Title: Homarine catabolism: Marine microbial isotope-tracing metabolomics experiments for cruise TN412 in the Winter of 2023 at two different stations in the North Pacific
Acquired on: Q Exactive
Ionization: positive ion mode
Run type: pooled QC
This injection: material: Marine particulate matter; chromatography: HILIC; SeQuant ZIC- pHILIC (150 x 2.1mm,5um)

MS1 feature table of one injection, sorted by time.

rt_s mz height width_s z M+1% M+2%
607 255.108 4.5e4 14 - - -
607 144.079 4.1e4 10 - - -
608 286.120 9.0e4 11 - - -
608 69.045 4.0e4 17 - - -
608 109.102 3.5e4 99 - - -
608 120.056 3.1e4 10 - - -
608 382.130 2.9e4 17 - - -
608 108.081 2.8e4 48 - - -
609 259.148 7.6e4 14 - - -
609 219.048 5.3e4 37 - - -
609 245.186 4.0e4 20 - - -
609 85.052 3.1e4 11 - - -
609 84.056 2.7e4 16 - - -
609 153.091 2.6e4 13 - - -
610 112.062 1.5e5 9 - - -
610 353.936 1.0e5 25 - - -
610 81.045 9.4e4 25 - - -
610 112.087 7.0e4 20 - - -
610 97.040 6.8e4 8 - - -
610 123.041 6.8e4 29 - - -
610 445.165 6.6e4 22 - - -
610 210.059 6.5e4 33 - - -
610 96.045 6.2e4 6 - - -
610 123.056 4.0e4 19 - - -
610 87.056 3.8e4 18 - - -
610 245.096 3.7e4 47 - - -
610 101.108 3.3e4 83 - - -
610 164.067 3.2e4 18 - - -
610 266.100 3.2e4 23 - - -
610 315.301 2.4e4 24 - - -
611 105.074 1.9e5 37 - - -
611 139.018 1.7e5 46 - - -
611 133.099 1.4e5 12 - - -
611 324.077 9.3e4 12 - - -
611 151.042 7.6e4 13 - - -
611 189.124 5.8e4 20 - - -
611 183.161 4.4e4 69 - - -
611 395.942 4.3e4 11 - - -
611 148.035 4.2e4 21 - - -
611 357.099 3.9e4 22 - - -
611 106.066 3.5e4 12 - - -
611 149.060 3.0e4 13 - - -
611 122.097 2.9e4 31 - - -
611 84.081 2.4e4 8 - - -
611 123.067 2.4e4 6 - - -
611 97.051 2.3e4 9 - - -
612 257.267 3.3e4 35 - - -
612 154.087 3.1e4 10 - - -
613 140.959 4.2e4 8 - - -
613 127.050 3.9e4 14 - - -
613 141.114 2.6e4 10 - - -
613 89.080 2.4e4 16 - - -
613 172.153 2.4e4 8 - - -
613 127.087 2.2e4 7 - - -
614 112.051 3.1e4 10 - - -
614 170.129 2.9e4 6 - - -
614 117.103 2.9e4 29 - - -
614 167.154 2.4e4 12 - - -
614 91.055 1.7e5 158 - - -
614 292.036 1.5e5 13 - - -
614 176.092 8.3e4 18 - - -
614 279.159 5.0e4 17 - - -
614 172.097 3.5e4 33 - - -
614 226.180 3.4e4 20 - - -
614 88.051 3.3e4 46 - - -
614 282.030 2.9e4 5 - - -
614 393.944 2.9e4 8 - - -
614 181.109 2.7e4 7 - - -
614 131.118 2.6e4 15 - - -
614 195.122 2.5e4 8 - - -
615 250.051 1.1e5 28 - - -
615 257.153 8.6e4 11 - - -
615 349.995 6.6e4 10 - - -
615 89.035 3.3e4 12 - - -
615 112.421 3.2e4 36 - - -
615 124.076 3.1e4 33 - - -
615 407.953 3.0e4 6 - - -
615 142.123 2.7e4 5 - - -
616 82.946 1.1e5 17 - - -
616 70.066 1.0e5 30 - - -
616 100.040 7.3e4 8 - - -
616 163.039 3.6e4 9 - - -
616 268.079 3.2e4 5 - - -
616 355.369 3.2e4 4 - - -
616 215.050 3.1e4 10 - - -
616 215.077 2.8e4 21 - - -
616 118.050 2.4e4 6 - - -
617 256.264 1.7e5 94 - - -
617 95.050 1.2e5 148 - - -
617 148.043 7.3e4 7 - - -
617 98.985 5.3e4 27 - - -
617 91.042 4.0e4 25 - - -
617 236.113 3.5e4 90 - - -
617 266.007 2.7e4 42 - - -
617 215.164 2.3e4 12 - - -
618 200.981 1.4e5 18 - - -
618 136.076 1.3e5 17 - - -
618 244.118 8.0e4 62 - - -
618 188.092 7.4e4 11 - - -
618 226.108 6.2e4 73 - - -
618 123.044 5.8e4 16 - - -
618 294.033 5.4e4 15 - - -
618 124.039 4.5e4 20 - - -
618 351.991 4.2e4 9 - - -
618 170.027 3.8e4 46 - - -
618 492.324 3.3e4 12 - - -
618 140.107 3.3e4 5 - - -
618 226.045 3.1e4 5 - - -
618 183.078 2.6e4 6 - - -
618 95.019 2.3e4 7 - - -
619 165.055 8.4e4 16 - - -
619 251.985 7.8e4 45 - - -
619 176.128 6.5e4 12 - - -
619 119.050 5.0e4 20 - - -
619 223.097 4.3e4 28 - - -
620 81.045 7.4e4 44 - - -
620 138.907 3.7e4 13 - - -
620 247.094 3.4e4 10 - - -
620 160.023 3.3e4 31 - - -
621 241.004 6.9e4 22 - - -
621 233.125 6.3e4 13 - - -
621 392.288 5.1e4 52 - - -
621 198.185 4.9e4 92 - - -
621 96.922 3.7e4 13 - - -
621 140.904 3.7e4 9 - - -
621 153.139 3.5e4 35 - - -
621 250.129 2.9e4 14 - - -
621 279.020 2.8e4 12 - - -
621 164.137 2.7e4 15 - - -
621 171.138 2.5e4 43 - - -
621 67.042 2.4e4 6 - - -
622 168.052 1.3e5 8 - - -
622 720.019 6.8e4 10 - - -
622 714.029 4.7e4 12 - - -
622 195.088 4.7e4 12 - - -
622 269.018 2.3e4 14 - - -
622 186.185 2.2e4 5 - - -
623 126.092 3.5e4 22 - - -
623 61.011 3.0e4 11 - - -
623 227.193 2.8e4 7 - - -
623 62.019 2.6e4 5 - - -
624 134.641 3.8e4 12 - - -
624 181.070 3.6e4 14 - - -
625 63.027 1.7e5 13 - - -
625 144.066 4.5e4 15 - - -
625 73.029 4.1e4 10 - - -
625 135.456 3.1e4 9 - - -
625 128.057 6.2e4 13 - - -
625 138.058 6.2e4 13 - - -
626 178.123 8.1e4 54 - - -
626 206.139 5.6e4 18 - - -
626 97.017 4.2e4 27 - - -
626 161.100 3.0e4 8 - - -
627 160.133 1.5e5 12 - - -
627 213.094 9.1e4 5 - - -
627 168.109 8.9e4 10 - - -
627 159.031 6.6e4 38 - - -
627 161.092 6.1e4 13 - - -
627 117.066 3.8e4 64 - - -
627 310.311 2.2e4 17 - - -
627 222.113 2.2e4 5 - - -
628 167.106 1.4e5 9 - - -
628 163.093 1.3e5 11 1 21 -
628 151.083 8.7e4 12 - - -
628 168.103 5.6e4 9 - - -
628 166.109 3.4e4 5 - - -
629 223.064 6.1e4 12 - - -
629 166.103 4.1e4 9 - - -
629 177.055 4.1e4 76 - - -
629 139.123 3.1e4 36 - - -
629 218.114 3.1e4 14 - - -
629 142.061 2.7e4 16 - - -
630 169.106 2.0e5 10 - - -
630 95.019 2.5e4 34 - - -
631 174.113 7.1e4 20 - - -
631 191.074 7.1e4 9 - - -
631 216.095 5.3e4 23 - - -
631 97.077 2.8e4 25 - - -
631 166.098 2.3e4 14 - - -
632 271.129 1.6e5 12 - - -
632 270.148 7.5e4 35 - - -
632 149.083 5.6e4 12 - - -
632 182.060 4.1e4 7 - - -
633 130.069 7.3e4 9 - - -
633 182.094 4.5e4 10 - - -
633 187.144 3.3e4 11 - - -
633 163.039 2.9e4 7 - - -
633 103.087 2.8e4 13 - - -
633 97.040 2.5e4 9 - - -
633 234.185 2.5e4 26 - - -
634 146.058 9.1e4 8 - - -
634 142.004 3.2e4 9 - - -
634 101.071 3.0e4 33 - - -
634 290.269 2.4e4 14 - - -
635 148.097 5.5e4 12 - - -
635 91.030 5.1e4 44 - - -
635 239.159 3.2e4 5 - - -
635 113.071 2.7e4 21 - - -
635 168.961 2.3e4 9 - - -
636 193.090 1.2e5 10 - - -
